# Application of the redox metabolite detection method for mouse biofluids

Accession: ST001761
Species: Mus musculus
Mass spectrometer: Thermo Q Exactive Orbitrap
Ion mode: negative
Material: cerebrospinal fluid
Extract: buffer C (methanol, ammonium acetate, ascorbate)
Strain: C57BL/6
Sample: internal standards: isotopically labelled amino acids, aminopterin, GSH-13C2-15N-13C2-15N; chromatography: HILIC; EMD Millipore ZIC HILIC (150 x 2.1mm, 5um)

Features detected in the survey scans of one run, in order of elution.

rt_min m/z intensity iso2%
5.83 256.992 2.5e4 -
5.86 87.009 2.4e5 -
5.86 83.014 1.7e5 -
5.86 394.966 6.4e4 -
5.86 199.012 5.6e4 -
5.86 290.041 4.6e4 -
5.86 261.042 3.0e4 -
5.86 263.041 2.6e4 -
5.86 100.041 2.5e4 -
5.88 152.036 3.9e4 -
5.88 129.014 3.6e4 -
5.88 116.935 2.7e4 -
5.88 146.046 2.2e4 -
5.91 194.992 1.4e5 -
5.91 110.025 1.0e5 -
5.91 124.040 3.0e4 -
5.91 257.987 2.7e4 -
5.91 234.158 2.5e4 -
5.91 221.155 2.2e4 -
5.91 157.051 2.1e4 -
5.93 166.997 3.4e4 -
5.93 96.009 2.2e4 -
5.93 292.032 2.1e4 -
5.93 265.164 2.0e4 -
5.95 288.041 1.0e5 -
5.96 394.966 1.1e5 -
5.96 89.022 7.4e4 -
5.96 127.004 4.8e4 -
5.96 307.049 4.3e4 -
5.96 253.032 4.1e4 -
5.96 169.124 2.2e4 -
5.96 123.057 2.1e4 -
5.98 101.025 2.3e5 -
5.98 155.002 1.2e5 -
5.98 200.020 9.0e4 -
5.98 298.944 3.2e4 -
5.98 125.025 2.3e4 -
6.01 354.962 4.1e4 -
6.01 112.004 3.1e4 -
6.01 504.986 2.6e4 -
6.03 135.030 1.9e5 -
6.03 308.987 1.0e5 -
6.03 330.969 3.4e4 -
6.03 207.140 2.5e4 -
6.03 292.990 2.3e4 -
6.05 369.009 2.3e5 -
6.06 255.020 1.9e5 -
6.06 115.004 1.5e5 -
6.06 129.015 4.9e4 -
6.06 173.016 4.4e4 -
6.06 156.031 3.7e4 -
6.06 365.012 3.0e4 -
6.06 274.979 3.0e4 -
6.06 86.025 2.7e4 -
6.06 223.077 2.3e4 -
6.06 272.027 2.3e4 -
6.06 395.970 2.3e4 -
6.06 346.965 2.0e4 -
6.08 275.042 4.8e4 -
6.08 348.030 2.3e5 -
6.08 457.177 7.0e4 -
6.08 517.213 6.2e4 -
6.08 392.048 6.0e4 -
6.08 382.065 3.6e4 -
6.08 324.952 2.8e4 -
6.08 418.045 2.7e4 -
6.08 295.006 2.3e4 -
6.08 489.181 2.2e4 -
6.11 71.014 1.7e5 -
6.11 234.034 1.6e5 -
6.11 189.005 1.5e5 -
6.11 503.197 5.1e4 -
6.11 149.035 4.0e4 -
6.11 127.040 2.2e4 -
6.11 164.029 2.1e4 -
6.13 129.016 2.1e5 -
6.13 129.014 1.4e5 -
6.13 173.004 1.3e5 -
6.13 191.013 1.1e5 -
6.13 191.039 1.0e5 -
6.13 166.055 8.9e4 -
6.13 325.019 8.7e4 -
6.13 124.988 8.7e4 -
6.13 233.037 8.1e4 -
6.13 129.028 8.0e4 -
6.13 173.002 7.4e4 -
6.13 191.011 7.2e4 -
6.13 373.024 6.7e4 -
6.13 281.029 6.4e4 -
6.13 386.036 3.9e4 -
6.13 370.013 3.5e4 -
6.13 347.004 3.0e4 -
6.13 254.002 2.9e4 -
6.13 263.017 2.6e4 -
6.13 264.997 2.6e4 -
6.13 254.030 2.4e4 -
6.13 307.009 2.2e4 -
6.13 429.153 2.2e4 -
6.13 352.215 2.1e4 -
6.13 171.031 2.1e4 -
6.13 141.020 2.0e4 -
6.15 364.054 2.3e5 -
6.15 565.010 6.0e4 -
6.15 531.229 3.6e4 -
6.16 401.059 1.7e5 -
6.16 387.020 1.3e5 -
6.16 181.012 1.1e5 -
6.16 321.048 9.9e4 -
6.16 216.016 8.7e4 -
6.16 251.018 8.2e4 -
6.16 381.033 5.8e4 -
6.16 287.005 5.3e4 -
6.16 113.992 4.5e4 -
6.16 191.030 4.2e4 -
6.16 270.102 2.7e4 -
6.16 176.029 2.4e4 -
6.16 194.083 2.3e4 -
6.16 326.998 2.2e4 -
6.16 267.013 2.2e4 -
6.16 359.025 2.1e4 -
6.16 604.999 2.1e4 -
6.16 123.008 2.0e4 -
6.18 228.994 2.1e5 -
6.18 155.002 1.3e5 -
6.18 255.013 8.6e4 -
6.18 583.020 2.6e4 -
6.18 393.039 2.2e4 -
6.21 101.061 1.7e5 -
6.21 100.004 4.9e4 -
6.21 485.207 3.5e4 -
6.21 134.048 3.2e4 -
6.21 218.031 2.6e4 -
6.21 409.002 2.6e4 -
6.21 304.990 2.4e4 -
6.21 162.042 2.3e4 -
6.21 430.984 2.1e4 -
6.21 130.096 2.0e4 -
6.23 148.044 7.2e4 -
6.23 154.015 5.9e4 -
6.23 193.010 4.7e4 -
6.23 173.018 3.0e4 -
6.23 117.005 2.7e4 -
6.23 191.109 2.3e4 -
6.23 116.935 2.1e4 -
6.23 487.022 2.0e4 -
6.23 212.019 2.0e4 -
6.26 177.041 2.0e5 -
6.26 100.012 6.2e4 -
6.26 228.001 4.8e4 -
6.26 169.087 4.6e4 -
6.26 201.027 4.0e4 -
6.26 390.982 3.6e4 -
6.26 125.900 3.0e4 -
6.26 469.011 2.6e4 -
6.26 272.040 2.5e4 -
6.26 269.213 2.3e4 -
6.26 341.014 2.1e4 -
6.26 297.024 2.0e4 -
6.28 141.017 7.1e4 -
6.28 99.007 7.0e4 -
6.28 381.081 2.4e4 -
6.31 337.043 6.4e4 -
6.31 234.985 5.5e4 -
6.31 451.013 4.5e4 -
6.31 132.982 4.2e4 -
6.31 211.023 4.1e4 -
6.31 159.016 4.0e4 -
6.31 127.040 2.7e4 -
6.33 355.054 2.1e5 -
6.33 119.035 1.4e5 -
6.33 169.018 5.6e4 -
6.33 217.084 5.2e4 -
6.33 174.993 3.4e4 -
6.33 255.001 2.4e4 -
6.35 324.034 2.2e4 -
6.36 320.063 2.0e5 -
6.36 302.052 1.5e5 -
6.36 155.010 1.2e5 -
6.36 134.049 1.1e5 -
6.36 111.020 9.0e4 -
6.36 363.038 7.2e4 -
6.36 207.052 5.9e4 -
6.36 256.021 5.4e4 -
6.36 183.987 4.5e4 -
6.36 116.036 4.1e4 -
6.36 201.114 3.4e4 -
6.36 317.052 3.2e4 -
6.36 275.998 2.9e4 -
6.36 353.201 2.8e4 -
6.36 291.036 2.8e4 -
6.36 263.041 2.3e4 -
6.36 325.042 2.1e4 -
6.36 112.041 2.0e4 -
6.36 362.042 2.0e4 -
6.38 347.037 2.8e4 -
6.38 154.058 2.1e5 -
6.38 203.020 2.1e5 -
6.38 148.044 1.2e5 -
6.38 130.015 1.1e5 -
6.38 336.058 1.1e5 -
6.38 133.015 9.3e4 -
6.38 215.020 7.6e4 -
6.38 157.015 3.9e4 -
6.38 147.067 3.5e4 -
6.38 323.062 3.3e4 -
6.38 313.005 2.6e4 -
6.38 100.041 2.6e4 -
6.38 231.051 2.4e4 -
6.40 335.063 2.2e4 -
6.41 144.031 2.4e5 -
6.41 126.020 1.0e5 -
6.41 127.004 7.9e4 -
6.41 192.034 4.7e4 -
6.41 257.031 4.2e4 -
6.41 219.015 3.8e4 -
6.41 201.004 3.5e4 -
6.41 124.041 3.1e4 -
6.41 289.057 2.5e4 -
6.41 164.057 2.4e4 -
6.41 212.018 2.1e4 -
6.41 247.046 2.0e4 -
6.43 273.026 1.1e5 -
6.43 124.987 9.2e4 -
6.43 126.905 4.6e4 -
6.43 130.931 4.0e4 -
6.43 129.025 3.8e4 -
6.43 208.047 2.5e4 -
6.43 223.077 2.3e4 -
6.43 207.013 2.3e4 -
6.43 357.013 2.2e4 -
6.46 106.981 2.0e5 -
6.46 335.030 1.7e5 -
6.46 124.997 1.2e5 -
6.46 390.050 7.4e4 -
6.46 246.990 5.5e4 -
6.46 88.988 5.3e4 -
6.46 325.005 4.8e4 -
6.46 326.020 4.6e4 -
6.46 324.954 4.5e4 -
6.46 134.048 4.2e4 -
6.46 260.969 2.6e4 -
6.46 486.983 2.3e4 -
6.46 344.032 2.2e4 -
6.46 389.018 2.1e4 -
6.48 315.004 2.0e5 -
6.48 339.002 1.0e5 -
6.48 520.966 6.9e4 -
6.48 306.986 3.3e4 -
6.48 274.969 2.9e4 -
6.48 338.074 2.7e4 -
6.48 427.056 2.5e4 -
6.48 146.046 2.6e5 -
6.48 277.001 1.4e5 -
6.48 125.991 1.2e5 -
6.48 320.991 1.0e5 -
6.48 408.048 8.0e4 -
6.48 79.957 7.7e4 -
6.48 146.974 7.5e4 -
6.48 130.999 6.6e4 -
6.48 116.983 6.6e4 -
6.48 408.061 5.6e4 -
6.48 122.976 5.0e4 -
6.48 266.152 4.9e4 -
6.48 144.958 4.3e4 -
6.48 299.009 4.1e4 -
6.48 300.962 3.8e4 -
6.48 420.954 3.7e4 -
6.48 125.900 3.7e4 -
6.48 217.017 3.6e4 -
6.48 223.083 3.2e4 -
6.48 186.966 3.1e4 -
6.48 298.944 3.0e4 -
6.48 173.082 2.4e4 -
6.48 142.015 2.4e4 -
6.48 311.296 2.4e4 -
6.48 389.053 2.4e4 -
6.48 93.019 2.3e4 -
6.51 172.026 9.8e4 -
6.51 116.935 2.9e4 -
6.51 319.049 2.7e4 -
6.51 125.000 2.7e4 -
6.51 175.014 2.3e4 -
6.51 367.359 2.2e4 -
6.51 223.134 2.2e4 -
6.53 189.041 2.0e5 -
6.53 117.020 2.0e5 -
6.53 191.011 3.2e4 -
6.53 159.067 3.0e4 -
6.53 137.941 3.0e4 -
6.53 169.124 3.0e4 -
6.53 360.984 2.7e4 -
6.53 74.025 2.5e4 -
6.53 127.999 2.4e4 -
6.53 262.153 2.2e4 -
6.53 234.159 2.2e4 -
6.53 191.108 2.1e4 -
6.56 353.037 1.1e5 -
6.56 152.981 9.2e4 -
6.56 128.997 7.0e4 -
6.56 242.079 6.5e4 -
6.56 149.010 4.0e4 -
6.56 206.031 2.7e4 -
6.56 166.997 2.3e4 -
6.56 297.244 2.2e4 -
6.56 151.077 2.0e4 -
6.58 235.171 7.6e4 -
6.58 91.040 3.1e4 -
6.58 221.182 3.0e4 -
6.58 113.992 2.2e4 -
6.58 298.157 2.1e4 -
6.58 217.036 2.1e4 -
6.60 289.038 5.9e4 -
6.61 162.013 2.7e4 -
6.61 256.047 2.2e4 -
6.61 123.008 2.1e4 -
6.63 164.065 7.0e4 -
6.63 113.025 4.8e4 -
6.63 176.020 3.2e4 -
6.63 257.982 3.1e4 -
6.63 270.252 2.7e4 -
6.63 194.083 2.6e4 -
6.63 165.997 2.6e4 -
6.63 88.041 2.4e4 -
6.66 95.980 1.6e5 -
6.66 96.978 9.6e4 -
6.66 223.029 7.4e4 -
6.66 92.022 5.3e4 -
6.66 134.048 4.9e4 -
6.66 361.023 4.6e4 -
6.66 392.048 4.2e4 -
6.66 149.097 2.7e4 -
6.68 143.072 7.6e4 -
6.68 161.046 3.6e4 -
6.68 213.143 2.4e4 -
6.71 257.981 9.4e4 -
6.71 298.943 6.7e4 -
6.71 306.986 5.5e4 -
6.71 143.035 5.2e4 -
6.71 173.082 3.8e4 -
6.71 164.981 2.7e4 -
6.71 162.041 2.6e4 -
6.71 362.043 2.4e4 -
6.71 211.134 2.4e4 -
6.71 371.976 2.4e4 -
6.71 363.075 2.4e4 -
6.71 337.206 2.1e4 -
6.71 174.041 2.1e4 -
6.71 146.018 2.1e4 -
6.71 423.060 2.1e4 -
6.74 293.998 8.2e4 -
6.74 129.024 7.8e4 -
6.74 185.007 3.4e4 -
6.74 109.041 3.4e4 -
6.74 166.023 2.4e4 -
6.74 295.997 2.4e4 -
6.74 299.038 2.1e4 -
6.75 275.022 5.6e4 -
6.76 243.062 2.4e5 -
6.76 177.092 2.0e5 -
6.76 448.994 3.8e4 -
6.76 222.099 3.7e4 -
6.76 502.981 3.0e4 -
6.76 407.034 2.7e4 -
6.76 129.059 2.0e4 -
6.79 343.029 1.9e5 -
6.79 191.029 1.4e5 -
6.79 185.112 1.2e5 -
6.79 129.024 1.0e5 -
6.79 619.041 9.5e4 15
6.79 155.108 4.5e4 -
6.79 833.051 3.6e4 -
6.79 153.031 3.0e4 -
6.79 277.145 2.8e4 -
6.79 123.057 2.6e4 -
6.79 201.113 2.3e4 -
6.79 125.097 2.3e4 -
6.79 153.092 2.2e4 -
6.79 112.999 2.1e4 -
6.79 191.091 2.0e4 -
6.81 281.028 9.9e4 -
6.81 425.004 6.0e4 28
6.81 509.003 4.1e4 -
6.81 166.055 2.3e5 -
6.81 306.986 1.8e5 -
6.81 96.978 1.1e5 -
6.81 217.016 9.6e4 -
6.81 252.995 9.4e4 -
6.81 427.012 9.0e4 -
6.81 298.944 7.3e4 -
6.81 169.992 6.3e4 -
6.81 408.048 6.3e4 -
6.81 348.980 5.7e4 -
6.81 149.995 5.0e4 -
6.81 235.122 4.9e4 -
6.81 173.027 4.7e4 -
6.81 363.038 4.6e4 -
6.81 406.994 4.3e4 -
6.81 421.004 4.1e4 -
6.81 236.979 4.0e4 -
6.81 134.048 4.0e4 -
